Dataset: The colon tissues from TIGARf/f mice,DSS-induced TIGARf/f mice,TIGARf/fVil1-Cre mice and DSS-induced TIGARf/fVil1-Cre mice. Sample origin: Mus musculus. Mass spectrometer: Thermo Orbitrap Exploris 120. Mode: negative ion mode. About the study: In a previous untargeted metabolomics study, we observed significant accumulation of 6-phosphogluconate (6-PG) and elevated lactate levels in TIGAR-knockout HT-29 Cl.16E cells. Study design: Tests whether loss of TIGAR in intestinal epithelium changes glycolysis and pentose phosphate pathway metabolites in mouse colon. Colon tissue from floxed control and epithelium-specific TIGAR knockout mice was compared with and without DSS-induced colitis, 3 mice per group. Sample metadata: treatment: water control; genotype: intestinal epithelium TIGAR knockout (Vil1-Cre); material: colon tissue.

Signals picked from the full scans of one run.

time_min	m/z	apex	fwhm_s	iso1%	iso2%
1.12	70.313	3.2e5	1	-	-
1.13	187.051	1.1e6	2	-	-
1.13	348.251	1.0e6	2	-	-
1.13	691.489	8.9e5	1	-	-
1.13	625.460	8.4e5	1	-	-
1.13	361.191	8.2e5	2	-	-
1.13	75.809	7.4e5	1	-	-
1.13	377.236	7.0e5	2	-	-
1.13	645.429	5.8e5	1	-	-
1.13	404.184	5.2e5	1	-	-
1.13	713.467	4.8e5	1	-	-
1.13	711.457	4.7e5	1	-	-
1.13	236.096	4.1e5	1	-	-
1.13	458.239	3.3e5	1	-	-
1.13	603.476	3.2e5	1	-	-
1.13	293.249	3.0e5	1	-	-
1.13	450.243	2.3e5	2	-	-
1.13	193.087	1.6e5	4	-	-
1.13	368.221	8.3e5	2	-	-
1.13	70.817	7.5e5	1	-	-
1.13	317.161	6.0e5	3	-	-
1.13	605.491	4.9e5	1	-	-
1.13	346.236	4.8e5	2	-	-
1.13	183.103	3.9e5	1	-	-
1.13	517.353	3.9e5	3	-	-
1.13	421.298	3.6e5	1	-	-
1.13	403.288	3.5e5	1	-	-
1.13	441.252	3.3e5	1	-	-
1.13	70.816	3.1e5	2	-	-
1.13	205.196	2.8e5	1	-	-
1.13	218.877	2.7e5	2	-	-
1.13	641.091	2.4e5	2	-	-
1.13	236.105	2.4e5	5	-	-
1.13	161.914	2.3e5	3	-	-
1.14	583.470	9.0e5	1	-	-
1.14	563.504	7.5e5	1	-	-
1.14	258.088	7.3e5	3	-	-
1.14	655.470	5.7e5	2	44	-
1.14	341.222	3.4e5	2	-	-
1.14	212.075	2.4e5	3	-	-
1.14	164.035	2.0e5	2	-	-
1.14	182.046	9.6e5	4	-	-
1.14	364.210	8.3e5	1	-	-
1.14	224.142	6.3e5	1	-	-
1.14	351.251	4.4e5	2	-	-
1.15	677.455	9.8e5	1	-	-
1.15	559.471	8.9e5	1	-	-
1.15	393.228	8.8e5	1	-	-
1.15	223.134	4.7e5	2	-	-
1.15	191.181	3.2e5	1	-	-
1.15	299.027	9.1e5	1	-	-
1.15	498.355	7.3e5	3	-	-
1.15	687.458	7.0e5	1	-	-
1.15	549.320	5.8e5	2	-	-
1.15	425.210	5.7e5	1	-	-
1.15	255.509	3.7e5	1	-	-
1.16	188.059	9.2e5	1	-	-
1.16	277.180	8.7e5	1	-	-
1.16	461.293	4.9e5	1	-	-
1.16	435.213	3.5e5	2	-	-
1.16	431.194	3.4e5	2	-	-
1.16	691.599	3.1e5	2	-	-
1.16	478.365	2.5e5	5	-	-
1.16	242.176	2.1e5	2	-	-
1.16	159.939	1.9e5	3	-	-
1.16	631.431	8.3e5	1	-	-
1.16	178.051	7.6e5	1	-	-
1.16	375.257	7.3e5	2	-	-
1.16	214.099	6.3e5	1	-	-
1.16	697.461	5.3e5	2	-	-
1.16	271.061	5.0e5	1	-	-
1.16	393.267	4.7e5	1	-	-
1.16	628.412	3.9e5	1	-	-
1.16	356.184	3.6e5	2	-	-
1.16	118.927	2.9e5	3	-	-
1.16	288.995	2.8e5	2	-	-
1.17	531.439	1.0e6	2	46	-
1.17	685.432	7.6e5	2	41	-
1.17	114.934	4.2e5	64	-	-
1.17	432.192	4.2e5	2	-	-
1.17	376.216	3.7e5	2	-	-
1.17	609.441	3.5e5	1	-	-
1.17	339.290	3.4e5	2	-	-
1.17	211.947	2.6e5	10	-	-
1.17	169.877	2.3e5	4	-	-
1.17	84.991	2.2e5	2	-	-
1.17	313.192	6.6e5	2	-	-
1.17	422.213	5.7e5	2	-	-
1.17	413.221	5.2e5	2	-	-
1.17	618.431	3.3e5	1	-	-
1.17	443.247	3.3e5	1	-	-
1.17	185.155	3.1e5	1	-	-
1.18	323.220	1.1e6	2	-	-
1.18	491.322	5.9e5	1	-	-
1.18	501.242	5.9e5	1	-	-
1.18	239.201	4.6e5	1	-	-
1.18	240.078	2.0e5	1	-	-
1.18	192.981	1.8e5	1	-	-
1.18	172.064	9.9e5	1	-	-
1.18	313.275	5.2e5	2	-	-
